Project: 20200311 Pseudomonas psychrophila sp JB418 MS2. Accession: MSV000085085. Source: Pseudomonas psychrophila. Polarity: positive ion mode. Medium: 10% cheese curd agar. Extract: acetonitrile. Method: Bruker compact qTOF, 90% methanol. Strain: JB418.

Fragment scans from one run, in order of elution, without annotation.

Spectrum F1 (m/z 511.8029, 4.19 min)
185.1630 62
185.1958 10
213.1597 9
226.1125 13
233.1290 25
235.1443 9
245.1161 8
305.1594 9
319.1443 8
340.1671 11
340.7334 8
342.2699 7
350.1354 8
352.4221 8
359.2077 8
405.7275 100
406.2210 57
406.7278 14
407.2284 8
435.2724 7
459.7325 9
509.2874 11

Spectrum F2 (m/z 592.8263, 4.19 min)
177.1086 31
198.1244 36
212.1270 55
216.1239 51
217.1436 44
234.1284 41
261.1199 36
263.1793 93
283.2124 28
291.1761 90
311.2007 100
312.2027 34
329.2172 38
339.1979 40
347.2466 42
357.1963 28
405.7413 75
550.7957 43
550.8294 55
551.8092 31
565.7973 28
566.3095 29

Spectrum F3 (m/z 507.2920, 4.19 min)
158.1179 65
159.1238 11
166.0888 8
171.1101 6
175.1252 10
183.1481 9
186.1151 26
188.1526 6
253.1733 7
263.1375 9
305.1566 38
306.1599 11
314.2264 9
322.1907 18
324.0905 6
342.2123 11
360.2245 100
361.2275 28
395.9936 6
406.7433 6
427.0797 6
507.2931 44

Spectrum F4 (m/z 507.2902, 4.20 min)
158.1202 90
175.1204 18
175.1495 9
186.1120 38
187.1026 10
203.1428 8
218.0252 8
238.1606 9
262.1526 9
263.1444 10
271.1824 13
288.1335 9
305.1654 37
306.1696 12
314.2238 16
318.1901 8
322.2005 11
342.2084 13
360.2269 100
361.2292 23
393.4059 8
457.1345 8

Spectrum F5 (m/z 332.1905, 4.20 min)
151.0499 11
154.9902 11
155.1205 13
156.1125 16
162.8765 11
172.8691 20
175.1195 16
201.1265 51
217.0864 11
218.8676 29
253.1617 35
254.1756 27
259.1595 11
262.1524 13
263.1327 11
270.1935 24
271.2191 14
288.1976 100
305.1662 53
317.0584 14
322.1871 31
323.1826 19

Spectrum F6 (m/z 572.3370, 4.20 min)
155.0852 14
156.0774 25
169.1374 43
183.1447 18
185.1628 21
197.1295 59
213.1575 14
217.1317 56
219.1471 16
245.1273 21
246.1335 17
279.1761 17
342.1843 15
366.2148 18
367.2209 14
376.2275 28
377.2229 14
473.2812 100
474.2789 38
475.2932 14
520.2808 20
521.2914 16

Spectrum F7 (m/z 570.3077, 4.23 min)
156.0775 26
169.1374 37
185.1638 28
197.1293 49
199.1035 11
213.1614 38
217.1417 35
219.1483 21
220.1498 9
245.1217 21
247.1493 14
263.1427 8
376.2247 19
382.7054 12
382.8703 9
383.2112 11
464.2419 25
464.7542 14
473.2785 100
474.2712 32
520.2800 29
520.3102 23

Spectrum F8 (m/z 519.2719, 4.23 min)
147.0473 34
155.0829 48
164.0704 20
169.1360 100
181.0953 83
181.1213 21
209.0918 19
275.1033 30
280.1600 27
292.1322 96
327.6949 21
342.1958 24
385.2206 59
385.7288 25
394.2113 21
413.7300 35
414.2252 29
421.1775 87
421.2358 22
422.1733 20
516.7464 37
517.2635 31

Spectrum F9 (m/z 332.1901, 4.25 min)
155.1229 13
156.1117 12
175.1204 20
183.1600 8
184.0990 10
185.1050 23
199.1800 17
201.1240 100
211.1436 17
229.1157 8
229.1574 11
253.1661 44
254.1676 11
270.1986 23
271.1805 13
288.2035 87
289.2080 11
289.2341 10
305.1580 57
305.1985 11
306.1605 14
322.1855 29

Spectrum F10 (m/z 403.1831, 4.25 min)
147.0454 40
158.0950 28
181.0948 73
182.0983 31
199.0166 30
226.0984 30
247.1053 28
256.0940 32
264.1334 42
274.1667 29
288.1761 33
292.1233 100
309.1569 28
314.6708 29
322.2053 49
352.1840 27
356.1440 27
365.1966 55
369.1602 40
383.1544 39
390.1900 38
397.1822 28

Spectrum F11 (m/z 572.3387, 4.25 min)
167.1209 11
169.1048 10
169.1338 58
170.1321 11
183.1533 9
197.1290 48
217.1339 51
218.1367 11
219.1520 25
220.1535 8
227.1010 10
245.1298 26
246.1328 12
247.1446 23
279.1655 21
342.1767 11
360.1807 11
376.2296 44
377.2245 16
410.2480 10
473.2798 100
474.2798 28

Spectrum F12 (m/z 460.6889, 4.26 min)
155.1327 45
156.0117 33
187.0149 41
197.0518 36
207.0100 35
227.0614 35
228.1068 47
228.1341 44
239.0784 49
250.0215 49
252.0391 55
267.0879 50
277.0258 36
281.0871 100
283.1045 42
297.1027 43
322.1832 69
381.1511 58
381.6598 43
411.1503 57
421.2055 40
435.2888 42

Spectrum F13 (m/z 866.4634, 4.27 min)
183.1580 11
195.0706 12
198.1224 18
226.1169 76
327.1658 11
338.1429 24
351.1992 13
355.1620 100
356.1675 20
379.1933 11
380.2110 16
396.2234 29
426.2382 24
437.2169 14
454.2325 63
454.2722 21
507.2562 56
568.2913 23
585.3182 50
636.3031 35
636.4031 11
638.2922 18

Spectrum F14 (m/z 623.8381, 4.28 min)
156.1035 8
166.0895 9
183.1138 35
185.1676 11
186.1122 10
199.0694 9
200.1436 8
201.1231 100
211.1043 14
216.0976 12
228.1352 11
229.1177 74
244.1010 14
245.1291 9
322.1835 27
324.1977 11
358.1304 8
427.7591 10
435.2785 12
501.2788 15
598.3356 14
622.0170 11

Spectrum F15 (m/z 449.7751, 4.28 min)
148.9792 31
150.9953 26
155.0823 63
157.1158 28
169.1092 45
169.1258 33
183.1496 36
185.1622 29
186.1292 48
188.0711 26
194.1683 33
214.1255 45
216.1002 32
216.1323 59
231.1648 100
265.1601 34
278.1484 54
288.2400 26
289.1604 26
365.0946 28
369.0762 28
430.2983 31

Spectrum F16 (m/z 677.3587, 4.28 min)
155.0817 16
169.0959 42
213.1236 30
217.1346 88
218.1427 16
219.1502 51
244.1348 13
245.1295 100
246.1344 15
247.1391 16
247.1489 17
263.1389 28
270.0192 13
288.1744 20
296.1566 18
305.1473 15
316.1691 18
318.1878 13
360.1916 21
415.2404 23
416.6834 14
417.2520 16

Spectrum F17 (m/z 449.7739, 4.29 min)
147.9901 13
151.0980 13
155.0851 21
158.1162 13
169.1098 32
172.1163 31
183.0753 11
183.1482 17
186.1367 40
206.1305 13
214.1329 21
215.1297 13
217.1315 12
217.1531 10
231.1709 81
232.1732 19
265.1632 12
278.1529 100
285.1385 10
307.9721 10
336.0969 11
430.2703 17

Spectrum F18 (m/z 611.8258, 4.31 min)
145.0493 20
173.1286 29
194.0514 23
197.1031 19
201.1297 29
231.1697 100
235.1487 21
244.1263 24
245.1359 19
247.1239 19
263.1346 20
265.1266 22
300.1953 22
332.1673 52
341.1702 26
398.2132 19
404.1900 20
413.1793 23
458.4534 20
520.3040 27
521.3098 26
573.2263 22

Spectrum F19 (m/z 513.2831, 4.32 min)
165.1152 11
167.9905 13
168.1286 11
169.1307 11
171.1450 28
195.1125 14
199.1448 16
201.0807 11
201.1291 11
205.0930 13
217.1350 22
236.1965 12
245.1151 100
246.1185 18
269.0324 14
292.1702 16
318.2050 12
405.7531 11
407.1775 14
436.2142 11
455.2570 11
455.2964 12

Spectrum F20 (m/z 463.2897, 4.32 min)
155.0814 10
175.1177 11
183.1674 9
191.1169 100
192.1261 25
200.1414 10
214.0877 9
219.1107 43
233.1608 38
242.1563 11
245.2063 9
283.9585 12
284.9200 9
299.0779 9
300.0634 17
305.1566 17
305.1888 12
307.2219 13
313.2000 9
322.1899 19
327.1494 9
336.9094 10

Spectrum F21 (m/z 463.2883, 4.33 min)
147.0755 5
190.0888 5
191.1179 100
192.1156 16
211.1122 6
219.1188 25
233.1640 20
245.0785 5
245.2011 14
261.1581 5
268.1353 5
270.2080 5
274.0434 5
288.2032 5
294.1539 5
301.6797 6
304.0898 6
330.7112 5
364.0762 5
371.0838 5
418.2623 5
421.7757 5

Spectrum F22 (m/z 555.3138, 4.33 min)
155.0781 8
176.0314 7
178.1398 6
182.0768 14
185.1630 10
199.1781 8
199.1981 8
200.1828 9
226.1229 10
227.1713 6
232.7834 6
233.1643 100
234.1733 22
244.0888 10
261.1737 23
288.2065 7
295.1661 13
374.6915 8
392.2521 7
396.1781 7
436.2778 8
553.3141 6

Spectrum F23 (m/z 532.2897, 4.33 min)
186.1225 14
187.1162 11
199.1060 15
217.1405 23
219.1509 100
220.1540 17
227.0986 19
231.1700 34
232.1190 23
247.1464 41
324.2254 11
332.1564 12
350.1656 16
359.1728 38
359.6867 12
375.2370 15
389.1939 11
426.2462 11
434.3457 11
449.9287 16
450.6512 12
516.7991 19

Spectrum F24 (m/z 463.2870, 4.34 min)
150.0602 6
154.9894 8
158.9817 5
166.0820 7
191.1163 100
192.1200 17
202.1164 6
219.1144 43
233.1640 17
245.1866 18
261.1481 7
278.7353 7
299.0526 6
306.8902 8
318.1387 5
324.2412 5
329.1627 7
329.9006 5
352.1807 6
418.7135 5
423.8167 6
431.1528 6

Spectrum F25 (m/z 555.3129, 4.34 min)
165.0576 11
182.0799 19
183.1135 11
185.1691 13
194.1387 12
199.1821 14
214.1224 10
231.1185 12
233.1653 100
234.1690 28
249.1832 17
261.1608 76
262.1628 23
295.1716 32
322.1887 9
340.2882 11
348.1562 12
435.2789 12
459.0859 11
519.3298 12
553.3060 13
553.3559 10

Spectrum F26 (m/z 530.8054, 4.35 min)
169.0991 45
195.1091 15
199.1110 17
217.1330 59
219.1461 100
227.0982 21
231.1701 42
245.1250 60
247.1429 60
316.1656 16
318.1728 15
332.1666 15
341.1647 23
341.6630 15
350.1989 18
350.6762 24
359.1876 20
426.2382 15
458.2632 17
516.7792 23
516.8046 21
517.3160 16

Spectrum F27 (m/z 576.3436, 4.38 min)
155.0822 30
156.0822 9
157.1069 10
185.1656 77
204.1478 9
213.1596 25
217.1359 8
219.1519 8
229.1558 100
230.1366 9
230.1566 8
264.1224 8
270.1913 12
343.2019 9
377.2258 19
379.1843 7
427.7208 15
438.4681 7
441.7602 18
441.7985 13
470.2912 8
532.7167 8

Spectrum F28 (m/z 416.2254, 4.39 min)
155.1247 20
156.0990 24
166.0852 16
175.1306 16
183.1138 100
185.1720 21
201.1211 43
201.1464 26
211.1144 23
226.0851 19
228.1325 20
229.1184 37
229.1613 18
244.0947 24
244.1348 14
253.1694 34
278.6918 14
288.2120 24
296.2002 15
322.1876 87
324.1904 21
414.1903 14

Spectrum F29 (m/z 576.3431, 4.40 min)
155.0845 29
156.0856 9
169.1404 8
172.1221 7
183.0762 8
185.1669 68
186.1655 11
213.1609 51
214.1710 10
229.1565 100
230.1586 22
230.1816 11
237.1821 8
316.1844 8
357.2108 7
367.2411 8
376.7003 8
404.7270 9
438.3174 7
441.7651 15
470.2812 9
474.2292 10

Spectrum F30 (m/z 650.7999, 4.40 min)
157.0584 26
166.9794 21
175.1224 28
183.0272 21
198.0839 25
201.1252 21
226.1164 25
284.0237 24
290.0700 25
307.0810 21
326.2043 28
415.2443 25
416.2594 24
492.1790 24
632.7760 22
633.2700 23
641.7924 100
641.8359 42
642.3152 22
642.8212 27
642.8916 25
650.8005 62

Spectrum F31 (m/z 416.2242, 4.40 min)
145.0628 15
155.1220 19
166.0889 31
183.1162 100
183.1468 16
199.0826 16
201.1275 49
202.1266 17
209.0728 15
211.1144 16
215.1350 15
223.1634 14
228.1338 17
229.1163 35
238.9381 15
322.1858 61
323.1873 18
342.2083 19
367.8712 15
401.2975 22
405.1714 19
414.1740 22

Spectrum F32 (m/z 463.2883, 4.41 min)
183.1493 4
191.1196 100
192.1216 10
211.1393 3
219.1121 24
220.1176 4
223.1621 3
233.1621 10
245.1868 14
246.1974 2
322.2081 2
461.3034 2

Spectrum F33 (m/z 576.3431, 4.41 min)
155.0820 18
169.1342 15
185.1662 91
186.1640 8
197.1214 8
211.1439 5
213.1590 30
214.1716 8
217.1319 5
229.1543 100
230.1582 7
231.1599 5
253.0480 5
270.1782 12
404.7353 7
421.7072 5
442.2636 10
458.1927 8
470.2622 11
470.3172 5
470.7851 8
526.8119 6

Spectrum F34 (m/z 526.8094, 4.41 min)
155.0827 30
169.1377 13
183.1504 25
211.1484 12
245.2188 9
269.1735 10
279.1469 8
299.0213 8
331.1797 9
356.1950 13
356.7072 16
365.1885 8
390.7292 18
394.1612 9
404.7257 100
405.2216 51
405.7507 16
406.2389 8
414.0555 9
447.2763 9
447.7735 10
490.7665 8

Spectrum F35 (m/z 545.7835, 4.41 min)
183.1212 35
199.1133 15
205.0963 14
219.1164 39
230.1141 19
255.1149 25
272.1363 37
279.1660 40
281.0644 15
293.1586 31
296.2147 17
301.1724 15
307.6649 30
315.6681 28
350.1635 16
358.1642 15
361.1991 26
371.1895 100
371.6826 51
403.1730 26
403.2227 19
406.7159 35

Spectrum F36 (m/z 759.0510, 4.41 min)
167.0842 15
169.0996 14
183.1494 14
185.1327 13
186.1263 19
192.1047 15
199.1167 15
200.1190 13
207.1165 14
213.1267 24
213.1462 14
217.1326 28
219.1483 57
220.1550 36
245.1202 20
247.1434 100
263.1379 28
318.1767 47
326.1711 17
455.2495 18
481.2298 14
617.0685 13

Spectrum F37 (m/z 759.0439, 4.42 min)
181.1021 13
183.1121 11
191.1216 24
199.1042 17
200.1047 11
201.1245 13
212.0768 12
217.1360 33
219.1509 100
227.1051 30
245.1374 15
247.1460 66
248.1699 10
263.1404 11
273.1404 13
277.1123 12
318.1795 51
319.1862 11
391.2014 11
391.2363 12
757.3708 12
759.0422 12

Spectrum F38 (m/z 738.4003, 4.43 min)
183.1511 23
185.1649 21
188.0733 21
211.1468 13
212.1422 13
213.1243 85
213.1593 15
217.1336 22
231.1758 15
245.1295 61
263.1342 27
360.1880 100
361.2017 29
380.1928 13
408.1895 16
500.2822 22
523.2585 41
524.2571 19
615.3430 13
615.3676 15
615.8671 14
630.3646 16

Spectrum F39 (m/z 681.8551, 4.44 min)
167.0851 14
183.1499 22
191.1233 13
197.1389 16
213.1233 100
214.1304 28
227.1751 25
231.1392 16
244.1281 19
283.1490 11
312.2079 10
322.1415 11
483.7822 11
519.7979 14
540.8042 28
541.3096 20
542.9907 11
559.3294 25
584.4732 12
663.3980 18
663.4330 16
664.4254 12

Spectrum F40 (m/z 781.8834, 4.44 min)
169.0990 21
199.1106 39
217.1429 23
219.1488 100
225.1272 26
227.1009 56
228.1010 20
245.1264 35
247.1453 56
248.1466 28
318.1883 52
319.1851 18
326.1820 17
562.2991 21
568.2961 23
613.7844 28
649.3297 17
649.8193 26
650.3015 18
658.3168 19
658.3914 18
658.8048 17

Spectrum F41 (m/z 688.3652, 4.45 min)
155.0809 23
157.1033 22
159.0909 20
169.1375 81
170.1380 25
197.1257 45
214.1297 21
217.1359 32
226.1584 21
230.1158 23
230.1320 28
307.1445 22
307.1895 22
338.1303 41
405.7323 19
409.2087 37
437.2023 100
438.2066 27
470.2603 21
685.3884 40
685.4279 49
686.3912 21

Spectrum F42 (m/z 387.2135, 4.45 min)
157.1193 16
159.0420 16
166.0831 24
175.1256 30
181.0720 27
185.1077 40
199.1918 18
200.1125 14
209.0529 18
237.8813 15
253.1640 27
271.1791 18
276.1876 14
288.2066 30
294.1481 100
305.1629 29
305.1880 17
314.9352 21
318.8985 16
322.1871 81
323.1918 65
331.1571 16

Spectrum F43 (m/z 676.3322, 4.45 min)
177.1129 29
211.1048 14
211.1408 20
213.1239 100
219.1483 14
241.1269 14
245.1324 15
263.1387 81
273.1530 12
288.1992 11
293.9739 11
360.1992 19
362.2538 12
376.1688 12
427.3004 14
474.2936 19
531.2883 12
554.7246 13
558.3395 12
590.8085 14
611.3785 14
647.3492 11

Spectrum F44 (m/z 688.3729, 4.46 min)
155.0814 37
169.1365 97
170.1397 39
195.0787 25
197.1261 32
197.1638 31
219.1147 19
228.1277 30
229.1334 19
230.1133 20
338.1350 60
409.1967 54
410.1982 35
437.2083 100
473.2868 21
510.8095 26
518.2673 31
550.2869 29
568.3284 33
568.8266 27
568.8599 21
685.3847 30

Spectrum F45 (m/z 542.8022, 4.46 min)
150.0530 9
167.0814 14
169.1370 10
197.1269 21
209.0906 8
227.1344 8
230.1162 27
249.0470 8
263.1429 45
264.1465 12
289.3391 8
296.1950 20
298.1840 11
313.2214 8
331.1565 9
360.1930 100
361.1966 22
395.2716 8
397.2508 17
430.2325 18
459.2291 9
471.3700 8

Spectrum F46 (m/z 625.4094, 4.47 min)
183.1135 9
184.1264 11
191.1171 14
199.1904 9
201.1231 75
211.1055 10
219.1133 45
220.1167 9
227.1696 9
228.1357 22
229.1163 41
230.1228 10
253.1634 15
273.1762 9
298.1985 11
322.1817 18
332.2238 9
418.2363 10
512.3228 63
512.3782 10
513.3372 27
625.4177 100

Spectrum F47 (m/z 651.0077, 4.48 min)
146.1055 18
155.0838 27
173.1307 27
199.1111 30
201.1171 41
213.1613 32
219.1526 81
220.1484 32
227.1061 29
230.1105 52
231.1217 19
240.1404 27
245.1364 19
247.1430 100
248.1500 26
318.1871 26
512.8566 20
568.6411 20
568.9600 19
569.0295 20
572.3992 20
584.9910 19

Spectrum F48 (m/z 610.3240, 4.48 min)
185.0941 28
200.1506 22
211.1462 19
213.1560 22
230.1153 55
233.1647 28
244.1409 23
245.1919 85
255.1083 34
261.1653 31
272.1396 34
295.0076 22
301.1492 21
310.1519 18
338.1343 21
366.2345 18
379.1918 45
380.1912 23
414.7023 100
415.2043 45
484.8150 19
488.2496 24

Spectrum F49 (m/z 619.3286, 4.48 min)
155.1243 18
156.1019 23
185.0435 18
187.1051 20
199.1120 48
201.1315 27
213.1176 22
213.1590 30
217.1366 24
219.1491 100
247.1417 79
305.1685 18
318.1817 21
319.1957 26
355.1594 19
427.9216 30
460.7577 83
461.2534 23
496.2488 51
497.3089 28
509.8028 21
598.3307 18

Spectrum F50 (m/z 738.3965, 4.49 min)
205.0982 21
213.1234 74
217.1299 27
231.1711 55
233.1028 20
245.1317 46
263.1418 100
360.1934 90
361.1985 21
441.2960 31
441.3285 24
458.7325 23
500.2780 29
515.2830 34
556.8081 41
571.8257 34
572.3171 21
615.3541 58
615.8540 33
630.3571 66
630.8505 41
630.8876 37

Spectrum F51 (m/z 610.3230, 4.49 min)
183.1272 24
183.1547 29
185.1597 26
211.0855 25
212.1177 23
213.0891 41
227.1149 40
230.1174 100
233.1665 27
245.1880 87
272.1357 97
301.1552 38
315.1520 21
323.6642 21
327.1883 43
347.1789 40
379.1913 70
379.6826 48
414.7045 72
415.2006 42
415.2473 22
473.2738 26

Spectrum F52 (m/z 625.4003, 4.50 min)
156.1112 10
171.0785 10
183.1144 11
191.1208 15
199.1754 9
201.1237 48
202.1198 10
216.1026 9
219.1123 74
228.1285 13
228.1729 10
229.1159 29
230.1164 9
253.1631 14
271.1792 11
295.1648 14
322.1829 11
332.2098 16
439.1421 9
512.3213 23
513.3170 15
625.3987 100

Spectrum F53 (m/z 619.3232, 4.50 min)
147.1093 18
169.0918 21
169.1122 12
186.1236 16
198.1240 15
199.1074 25
201.1168 13
205.1076 16
213.1544 15
217.1293 32
219.1517 97
220.1512 17
227.1057 29
231.1244 13
245.1257 25
247.1462 100
421.2495 13
460.7464 46
461.2549 21
496.7585 26
504.2017 13
603.3250 25

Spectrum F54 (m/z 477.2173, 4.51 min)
167.0767 35
169.1389 22
195.0773 23
213.0867 34
239.1564 14
291.0215 14
318.1010 16
333.1750 13
368.0948 14
385.2346 13
397.1905 100
397.2431 18
397.8633 25
398.1943 20
429.1190 14
439.1936 23
440.6902 36
441.2021 15
441.2303 19
444.1964 14
462.0920 14
465.5514 13

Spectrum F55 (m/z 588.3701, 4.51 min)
183.1499 42
184.1479 12
199.1837 11
211.1437 65
211.1775 13
212.1576 19
217.1343 59
231.1694 17
241.0411 10
245.1314 100
246.1302 15
246.1637 10
247.1219 9
330.2169 9
354.2341 10
358.2130 42
359.2375 10
366.7075 11
441.3074 24
471.3017 14
479.1125 9
588.3680 16

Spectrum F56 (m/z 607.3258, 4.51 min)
183.1481 11
185.1684 18
213.1222 6
213.1598 11
213.1887 7
217.1353 11
230.1142 100
231.1163 14
255.1173 8
272.1360 11
327.1790 7
337.2233 11
365.2181 17
376.2211 8
379.6869 7
397.2058 6
414.7039 15
414.7433 10
473.2969 9
540.8409 6
594.3112 7
594.3351 8

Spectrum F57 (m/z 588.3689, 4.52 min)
183.1492 46
199.1795 19
206.8878 6
211.1459 60
212.1490 21
217.1367 51
218.1369 11
227.1153 7
227.1727 6
231.1836 12
245.1284 100
246.1337 13
324.2273 24
325.2268 10
340.2013 8
358.2148 42
359.2044 9
394.6883 7
421.2943 6
441.3281 10
442.3082 7
471.3064 12

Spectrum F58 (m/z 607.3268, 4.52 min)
155.0817 14
166.0852 4
183.1477 6
185.1690 13
213.0845 9
213.1603 7
217.1294 10
217.1543 4
226.1157 3
230.1137 100
231.1162 18
245.1260 4
245.1986 3
337.2186 9
365.2133 14
408.2316 3
414.7010 4
466.2072 3
504.1333 3
592.3530 5
594.3413 6
595.3257 4

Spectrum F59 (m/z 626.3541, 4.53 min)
156.1047 8
175.1138 15
182.0876 11
183.1156 11
191.1203 57
197.1333 15
199.1799 18
201.1230 28
202.1251 10
211.1102 11
219.1129 100
227.1826 14
229.1203 13
253.1629 33
271.1771 29
322.1755 12
332.1981 39
338.2215 11
494.3148 9
512.3193 70
513.3273 40
514.3303 15

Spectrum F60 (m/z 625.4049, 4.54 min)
169.1326 5
191.1171 7
201.1235 10
211.1097 3
219.1139 12
228.1684 4
229.1166 6
235.0737 3
253.1618 23
271.1770 20
288.1984 4
332.1913 4
338.1992 5
357.1863 4
384.2558 6
435.2505 4
477.2814 4
494.3040 7
512.3110 40
513.3366 9
514.3208 6
625.4000 100

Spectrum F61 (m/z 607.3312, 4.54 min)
155.0823 9
156.0848 4
183.1486 4
184.1526 4
185.1643 9
213.0854 13
213.1152 6
213.1606 13
217.1385 7
230.1141 100
231.1129 10
235.1458 4
245.1340 11
337.2252 14
365.2178 10
374.2157 6
376.2251 3
431.5145 3
436.2341 4
518.9274 4
577.3776 4
594.3272 10

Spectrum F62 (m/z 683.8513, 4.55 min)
155.0805 23
169.1330 45
197.1252 27
199.1089 31
217.1335 23
219.1488 90
227.1046 30
245.1277 29
247.1475 100
248.1453 21
310.1460 18
318.1864 45
338.1283 30
403.2022 21
409.2112 33
410.2334 18
437.1993 45
470.2664 18
525.7651 29
526.2790 27
550.2836 20
560.7821 23

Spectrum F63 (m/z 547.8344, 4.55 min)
169.1127 18
169.1452 19
172.1275 15
183.1523 17
184.9971 15
197.1300 18
201.1234 14
211.1504 22
231.1807 57
239.1488 14
240.1871 14
327.6860 25
376.2197 100
376.7149 84
418.7524 18
419.2519 16
432.7699 31
433.2516 15
441.7763 15
447.8312 15
489.2912 16
489.3292 22
